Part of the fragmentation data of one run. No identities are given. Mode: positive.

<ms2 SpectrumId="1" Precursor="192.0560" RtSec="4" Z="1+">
<mass_to_charge>87.092 107.960 123.965 128.020 134.998 149.014 151.029 151.950 152.033 153.027 167.024 169.040 170.043 171.038 177.020 179.035 192.056</mass_to_charge>
<I>5 8 3 2 2 14 100 3 4 13 11 60 3 7 3 9 3</I>
</ms2>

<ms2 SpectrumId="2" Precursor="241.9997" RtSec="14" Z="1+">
<mass_to_charge>72.081 84.081 84.960 109.076 110.071 112.896 114.893 153.102 156.077 170.093 171.113 172.979 182.963 183.062 183.113 190.989 200.974 201.974 202.971 215.099 216.083 218.949 218.984 219.985 220.981 223.989 225.084 242.000</mass_to_charge>
<I>2 5 5 3 3 5 3 13 3 2 3 3 2 5 2 9 41 13 6 2 2 5 100 29 15 2 3 5</I>
</ms2>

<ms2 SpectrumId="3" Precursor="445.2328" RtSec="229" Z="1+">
<mass_to_charge>69.070 78.877 81.070 85.065 91.891 93.070 95.085 104.024 107.086 109.101 111.081 128.015 133.101 143.085 143.181 145.101 149.071 152.057 156.841 159.117 165.091 167.106 168.065 170.788 216.138 236.147 373.238 375.215</mass_to_charge>
<I>44 34 73 40 65 76 78 37 81 67 56 39 73 38 42 57 100 56 40 53 42 48 40 44 41 55 46 55</I>
</ms2>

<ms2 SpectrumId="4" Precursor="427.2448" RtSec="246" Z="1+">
<mass_to_charge>67.055 69.070 79.054 81.070 83.086 89.060 91.892 93.070 95.085 97.065 107.085 109.101 119.086 121.101 126.155 133.086 133.101 145.101 147.117 157.101 193.123 201.128 207.100 277.217 337.235 355.255 373.269 427.244</mass_to_charge>
<I>1 1 1 2 1 3 1 1 1 1 1 2 1 1 1 1 1 1 1 1 1 1 1 1 1 3 1 100</I>
</ms2>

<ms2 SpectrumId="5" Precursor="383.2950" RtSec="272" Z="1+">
<mass_to_charge>51.050 56.026 69.070 75.954 86.097 89.060 90.977 91.892 95.085 97.065 107.086 109.101 121.101 123.081 135.117 201.165 303.232 323.248 383.296</mass_to_charge>
<I>7 9 13 8 12 10 13 15 26 11 12 18 16 17 14 11 12 10 100</I>
</ms2>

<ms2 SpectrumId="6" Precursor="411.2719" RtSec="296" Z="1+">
<mass_to_charge>67.967 81.070 90.977 93.070 95.086 109.102 114.092 131.118 151.867 158.924 162.078 188.846 191.107 228.937 292.149 296.299 312.224 344.350 356.252 411.272</mass_to_charge>
<I>3 4 4 4 4 6 10 13 4 4 3 4 4 4 4 4 5 4 4 100</I>
</ms2>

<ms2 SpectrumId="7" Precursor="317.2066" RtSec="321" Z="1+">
<mass_to_charge>60.045 69.070 83.086 90.977 91.891 95.086 113.060 113.097 155.106 168.142 238.254 259.722 298.274 317.207</mass_to_charge>
<I>9 5 8 8 11 11 5 5 6 4 6 5 11 100</I>
</ms2>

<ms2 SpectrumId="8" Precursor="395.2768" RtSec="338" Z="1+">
<mass_to_charge>64.095 67.055 71.086 74.877 81.070 83.086 86.096 89.060 91.890 95.086 109.058 109.101 140.975 190.987 360.326 378.338 387.110 395.277</mass_to_charge>
<I>3 4 4 4 8 5 6 7 4 10 4 7 4 4 5 7 4 100</I>
</ms2>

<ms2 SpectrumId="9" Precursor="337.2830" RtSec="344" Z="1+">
<mass_to_charge>57.070 71.086 80.948 82.945 89.060 95.086 103.082 104.919 122.116 151.097 184.213 228.070 337.283</mass_to_charge>
<I>8 11 9 9 13 9 7 7 7 11 6 8 100</I>
</ms2>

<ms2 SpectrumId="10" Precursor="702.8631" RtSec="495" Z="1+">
<mass_to_charge>90.977 158.964 226.952 227.955 294.939 362.927</mass_to_charge>
<I>48 58 100 4 3 10</I>
</ms2>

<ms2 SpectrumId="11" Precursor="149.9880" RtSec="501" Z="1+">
<mass_to_charge>67.935 68.982 77.999 78.999 82.014 86.993 87.004 88.004 89.060 97.010 99.014 100.024 105.003 105.963 110.009 111.020 113.964 115.964 118.035 126.972 128.020 129.020 131.975 133.975 138.980 140.952 146.030 146.975</mass_to_charge>
<I>10 9 9 6 23 15 21 41 2 9 2 44 14 6 35 9 11 8 5 9 100 3 3 6 4 7 7 2</I>
</ms2>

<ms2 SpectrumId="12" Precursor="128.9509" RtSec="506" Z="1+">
<mass_to_charge>77.001 77.999 84.081 86.006 87.004 88.953 96.009 98.014 111.968 112.967 113.964</mass_to_charge>
<I>3 37 2 7 100 3 5 2 5 6 61</I>
</ms2>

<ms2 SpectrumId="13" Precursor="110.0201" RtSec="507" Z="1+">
<mass_to_charge>56.965 72.937 77.999 78.999 86.006 87.004 88.004 90.948 96.009 97.010</mass_to_charge>
<I>2 4 39 2 3 100 31 3 4 6</I>
</ms2>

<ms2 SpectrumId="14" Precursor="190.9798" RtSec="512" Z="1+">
<mass_to_charge>59.050 68.982 82.014 86.993 100.024 103.956 105.003 105.963 107.960 110.009 121.966 123.965 128.019 144.983 146.030 146.097 146.981 148.977 149.953 151.035 151.950 166.982 166.988 167.963 168.025</mass_to_charge>
<I>4 2 5 4 7 4 2 67 13 26 15 12 100 4 8 4 3 3 26 5 5 3 3 8 2</I>
</ms2>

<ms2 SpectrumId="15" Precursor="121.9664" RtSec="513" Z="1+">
<mass_to_charge>56.965 61.008 62.929 70.013 79.018 88.023 100.024 103.956 121.966</mass_to_charge>
<I>24 5 8 51 100 24 2 3 11</I>
</ms2>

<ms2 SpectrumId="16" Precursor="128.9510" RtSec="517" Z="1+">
<mass_to_charge>77.001 77.999 84.081 86.007 87.004 96.009 111.968 113.964</mass_to_charge>
<I>2 35 4 7 100 5 4 55</I>
</ms2>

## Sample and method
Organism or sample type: Homo sapiens
Mass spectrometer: Q Exactive
Preparation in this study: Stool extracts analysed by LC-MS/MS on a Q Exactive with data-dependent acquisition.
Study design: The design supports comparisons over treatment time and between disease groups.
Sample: time: week 6; clinical group: Crohn's disease; material: feces
Dataset: Untargeted Metabolomics Samples UCSD
